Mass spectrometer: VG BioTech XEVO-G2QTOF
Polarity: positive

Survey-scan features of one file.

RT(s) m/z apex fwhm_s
656 606.258 2.8e2 1
656 223.991 4.1e2 1
656 269.246 3.2e2 1
656 482.399 3.7e2 1
656 639.260 2.7e2 1
656 606.248 4.3e2 1
656 458.346 2.9e2 3
656 223.168 2.7e2 1
657 656.275 3.5e2 1
657 502.377 3.4e2 2
657 403.231 3.1e2 1
657 111.118 3.1e2 1
657 279.102 3.1e2 1
657 333.303 3.2e2 1
657 526.438 4.5e2 1
657 421.358 3.3e2 1
657 196.064 6.0e2 5
657 546.404 4.6e2 1
657 249.208 6.1e2 1
657 639.272 3.3e2 1
657 655.280 6.0e2 3
657 639.293 2.9e2 2
657 199.184 2.8e2 1
657 502.368 2.8e2 1
657 174.126 5.6e2 1
657 207.157 3.6e2 2
657 133.079 3.1e2 2
658 227.201 4.2e2 1
658 103.075 2.8e2 0
658 199.179 5.3e2 2
658 482.419 4.8e2 1
658 251.185 3.6e2 1
658 688.516 2.7e2 1
658 336.321 5.5e2 1
658 219.176 3.8e2 2
658 102.092 2.9e2 1
658 336.326 5.8e2 2
658 238.200 3.1e2 2
658 656.284 3.7e2 1
658 421.350 3.4e2 2
